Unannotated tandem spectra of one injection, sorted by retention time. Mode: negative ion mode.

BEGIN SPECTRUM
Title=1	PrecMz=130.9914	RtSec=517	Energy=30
MZ | rel. int.
:-: | :-:
61.9872 | 100.0
END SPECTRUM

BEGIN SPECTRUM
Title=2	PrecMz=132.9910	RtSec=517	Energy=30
MZ | rel. int.
:-: | :-:
63.9915 | 6.9
68.9946 | 100.0
112.9848 | 34.6
115.9198 | 13.8
END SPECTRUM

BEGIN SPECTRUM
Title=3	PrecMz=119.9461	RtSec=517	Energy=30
MZ | rel. int.
:-: | :-:
61.9872 | 100.0
END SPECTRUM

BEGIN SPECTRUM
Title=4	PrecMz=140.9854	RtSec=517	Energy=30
MZ | rel. int.
:-: | :-:
85.5849 | 11.0
99.9249 | 100.0
103.6163 | 9.4
112.9223 | 11.1
128.4433 | 9.7
END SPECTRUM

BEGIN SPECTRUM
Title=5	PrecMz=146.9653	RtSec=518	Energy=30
MZ | rel. int.
:-: | :-:
61.9872 | 100.0
END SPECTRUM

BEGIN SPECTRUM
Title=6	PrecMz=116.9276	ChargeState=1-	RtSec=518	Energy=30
MZ | rel. int.
:-: | :-:
66.0084 | 3.9
73.0281 | 1.1
99.9248 | 24.5
100.9249 | 3.0
116.9277 | 100.0
END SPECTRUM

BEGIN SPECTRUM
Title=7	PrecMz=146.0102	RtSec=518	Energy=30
MZ | rel. int.
:-: | :-:
61.9871 | 100.0
END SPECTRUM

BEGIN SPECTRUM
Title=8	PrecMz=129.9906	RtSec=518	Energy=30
MZ | rel. int.
:-: | :-:
61.9872 | 100.0
END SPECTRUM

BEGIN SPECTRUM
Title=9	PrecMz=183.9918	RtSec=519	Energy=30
MZ | rel. int.
:-: | :-:
57.9744 | 10.2
61.9871 | 26.9
67.0357 | 4.3
68.9945 | 91.0
69.9979 | 25.7
90.0095 | 5.2
112.9847 | 100.0
113.9883 | 83.1
114.9892 | 6.6
116.9274 | 6.2
155.9192 | 9.1
164.9144 | 6.8
164.9597 | 9.1
END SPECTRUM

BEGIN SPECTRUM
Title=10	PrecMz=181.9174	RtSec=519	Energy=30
MZ | rel. int.
:-: | :-:
68.9946 | 55.9
112.9847 | 100.0
END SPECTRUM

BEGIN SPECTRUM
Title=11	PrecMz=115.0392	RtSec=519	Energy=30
MZ | rel. int.
:-: | :-:
56.8924 | 4.7
68.9944 | 7.4
71.0490 | 58.3
97.0289 | 7.6
97.9305 | 11.0
99.9249 | 100.0
102.9876 | 8.8
115.0392 | 8.9
END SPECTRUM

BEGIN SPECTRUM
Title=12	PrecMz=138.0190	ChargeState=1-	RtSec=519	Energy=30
MZ | rel. int.
:-: | :-:
61.9870 | 7.3
94.8901 | 6.2
96.9589 | 13.1
108.0204 | 48.2
138.0190 | 100.0
END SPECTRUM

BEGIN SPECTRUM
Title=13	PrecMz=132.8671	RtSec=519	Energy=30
MZ | rel. int.
:-: | :-:
61.9871 | 7.3
63.9914 | 4.0
68.9946 | 100.0
112.9847 | 35.9
115.9198 | 10.2
132.8671 | 73.5
END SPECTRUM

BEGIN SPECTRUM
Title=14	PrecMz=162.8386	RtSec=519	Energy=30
MZ | rel. int.
:-: | :-:
61.9871 | 49.2
66.0084 | 10.9
76.0962 | 2.5
115.9201 | 6.5
116.9280 | 4.8
116.9524 | 2.7
118.0150 | 15.5
118.9914 | 5.1
134.8936 | 4.3
162.8389 | 100.0
END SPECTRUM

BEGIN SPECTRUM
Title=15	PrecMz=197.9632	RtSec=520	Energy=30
MZ | rel. int.
:-: | :-:
58.9523 | 4.2
61.9872 | 100.0
68.9945 | 21.3
78.0007 | 4.1
103.9757 | 63.9
112.9849 | 38.5
123.9789 | 5.3
154.8992 | 4.7
164.9035 | 5.5
164.9566 | 8.3
END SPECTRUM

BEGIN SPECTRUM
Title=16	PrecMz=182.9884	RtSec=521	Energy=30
MZ | rel. int.
:-: | :-:
68.9946 | 60.0
112.9847 | 100.0
END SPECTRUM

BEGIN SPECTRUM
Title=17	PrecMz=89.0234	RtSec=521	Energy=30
MZ | rel. int.
:-: | :-:
55.8823 | 3.4
56.1747 | 3.3
59.4846 | 3.7
83.3322 | 3.6
85.2711 | 4.2
86.4490 | 3.7
89.0233 | 100.0
END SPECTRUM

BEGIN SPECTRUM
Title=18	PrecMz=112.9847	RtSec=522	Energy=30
MZ | rel. int.
:-: | :-:
68.9946 | 100.0
END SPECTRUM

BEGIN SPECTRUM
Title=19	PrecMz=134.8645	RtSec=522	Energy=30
MZ | rel. int.
:-: | :-:
51.9197 | 1.9
109.0505 | 3.1
134.8647 | 100.0
END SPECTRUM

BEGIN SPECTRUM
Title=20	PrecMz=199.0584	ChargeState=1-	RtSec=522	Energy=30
MZ | rel. int.
:-: | :-:
61.9871 | 100.0
164.9548 | 4.9
END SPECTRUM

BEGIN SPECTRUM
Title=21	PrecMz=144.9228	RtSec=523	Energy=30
MZ | rel. int.
:-: | :-:
80.9948 | 39.3
81.9381 | 4.3
83.9215 | 4.4
99.0806 | 17.7
100.9330 | 4.5
101.9511 | 19.5
102.9225 | 18.7
115.9200 | 100.0
116.9199 | 6.6
END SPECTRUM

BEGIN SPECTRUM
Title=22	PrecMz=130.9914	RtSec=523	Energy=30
MZ | rel. int.
:-: | :-:
61.9871 | 100.0
END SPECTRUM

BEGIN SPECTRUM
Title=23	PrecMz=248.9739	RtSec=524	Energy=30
MZ | rel. int.
:-: | :-:
112.9848 | 95.0
121.1088 | 38.3
157.0720 | 43.6
164.9546 | 82.1
248.9752 | 100.0
END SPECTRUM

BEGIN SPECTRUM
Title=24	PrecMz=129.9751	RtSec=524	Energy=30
MZ | rel. int.
:-: | :-:
61.9872 | 100.0
END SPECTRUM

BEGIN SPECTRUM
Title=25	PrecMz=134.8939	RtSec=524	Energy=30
MZ | rel. int.
:-: | :-:
52.0597 | 5.3
52.6242 | 4.7
53.6311 | 4.9
57.7572 | 6.3
65.7028 | 5.2
103.2732 | 6.1
134.8938 | 100.0
END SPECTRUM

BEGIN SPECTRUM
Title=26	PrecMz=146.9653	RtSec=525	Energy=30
MZ | rel. int.
:-: | :-:
61.9872 | 100.0
END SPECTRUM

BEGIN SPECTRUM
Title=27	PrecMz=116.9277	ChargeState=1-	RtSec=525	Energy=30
MZ | rel. int.
:-: | :-:
66.0085 | 4.7
73.0282 | 1.6
90.0084 | 1.0
99.9248 | 24.6
100.9248 | 3.0
116.9277 | 100.0
END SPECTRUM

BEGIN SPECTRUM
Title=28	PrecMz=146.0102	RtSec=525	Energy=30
MZ | rel. int.
:-: | :-:
61.9872 | 100.0
END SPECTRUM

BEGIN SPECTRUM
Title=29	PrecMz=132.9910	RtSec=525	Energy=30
MZ | rel. int.
:-: | :-:
63.9913 | 6.0
68.9945 | 100.0
112.9848 | 31.8
115.9196 | 16.4
END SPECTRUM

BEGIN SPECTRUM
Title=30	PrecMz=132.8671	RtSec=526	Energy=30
MZ | rel. int.
:-: | :-:
61.9871 | 8.7
68.9946 | 100.0
112.9848 | 32.8
115.9199 | 15.7
132.8671 | 63.6
END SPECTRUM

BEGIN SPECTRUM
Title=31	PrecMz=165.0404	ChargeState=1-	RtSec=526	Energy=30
MZ | rel. int.
:-: | :-:
74.9897 | 9.4
108.9364 | 5.3
121.0287 | 10.6
136.9316 | 47.2
149.0090 | 100.0
150.0088 | 6.2
165.0407 | 11.5
END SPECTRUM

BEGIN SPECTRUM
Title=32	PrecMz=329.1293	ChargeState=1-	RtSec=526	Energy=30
MZ | rel. int.
:-: | :-:
53.0717 | 13.1
118.9658 | 20.4
135.8911 | 14.6
164.9575 | 33.0
199.9275 | 18.4
231.0500 | 16.9
301.1349 | 19.9
329.1291 | 100.0
END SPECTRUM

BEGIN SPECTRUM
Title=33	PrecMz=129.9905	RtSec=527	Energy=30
MZ | rel. int.
:-: | :-:
61.9872 | 100.0
END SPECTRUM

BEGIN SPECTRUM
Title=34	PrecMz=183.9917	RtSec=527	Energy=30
MZ | rel. int.
:-: | :-:
61.9871 | 22.9
68.9945 | 98.7
69.9978 | 32.2
76.1007 | 5.3
90.0087 | 9.2
112.9846 | 98.9
113.9880 | 100.0
142.8134 | 7.2
155.9184 | 8.2
164.9054 | 6.4
164.9603 | 11.2
END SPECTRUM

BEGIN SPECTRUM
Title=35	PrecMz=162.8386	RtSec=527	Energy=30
MZ | rel. int.
:-: | :-:
61.9871 | 70.2
66.0086 | 5.3
68.8953 | 4.2
115.9200 | 8.1
116.9281 | 7.6
118.0153 | 22.6
118.9917 | 11.8
134.8939 | 9.0
162.8389 | 100.0
END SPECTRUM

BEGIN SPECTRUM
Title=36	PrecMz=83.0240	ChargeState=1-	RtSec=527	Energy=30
MZ | rel. int.
:-: | :-:
66.9579 | 4.6
68.0597 | 2.9
78.9372 | 3.0
83.0239 | 100.0
END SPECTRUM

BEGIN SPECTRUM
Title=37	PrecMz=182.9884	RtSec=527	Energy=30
MZ | rel. int.
:-: | :-:
68.9945 | 59.4
112.9847 | 100.0
END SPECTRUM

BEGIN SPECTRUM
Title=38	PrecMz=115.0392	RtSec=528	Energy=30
MZ | rel. int.
:-: | :-:
59.0125 | 9.8
63.9689 | 7.6
68.9945 | 18.9
71.0126 | 9.4
71.0491 | 75.9
97.9302 | 15.0
99.9248 | 100.0
102.9879 | 10.1
111.9803 | 8.4
115.0393 | 15.4
END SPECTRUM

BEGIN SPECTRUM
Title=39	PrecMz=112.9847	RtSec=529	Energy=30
MZ | rel. int.
:-: | :-:
68.9945 | 100.0
END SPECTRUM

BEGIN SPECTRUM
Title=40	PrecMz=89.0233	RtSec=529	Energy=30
MZ | rel. int.
:-: | :-:
53.7491 | 3.2
56.1669 | 3.6
59.4811 | 3.1
63.2768 | 3.0
63.8866 | 2.6
68.7152 | 3.0
69.4163 | 2.9
74.9410 | 3.2
76.5450 | 3.1
78.5254 | 3.1
79.8542 | 2.8
84.1647 | 3.4
89.0234 | 100.0
END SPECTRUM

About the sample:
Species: Homo sapiens
MS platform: Thermo Q Exactive Orbitrap
Preparation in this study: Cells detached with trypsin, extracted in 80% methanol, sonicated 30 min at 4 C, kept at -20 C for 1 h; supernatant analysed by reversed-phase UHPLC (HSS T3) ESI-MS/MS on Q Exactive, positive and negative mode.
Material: cultured cells
Time: 24 h
Method: negative mode, reversed phase
Strain: T24 bladder cancer cell line
Sample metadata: sample source: T24 cells
Study: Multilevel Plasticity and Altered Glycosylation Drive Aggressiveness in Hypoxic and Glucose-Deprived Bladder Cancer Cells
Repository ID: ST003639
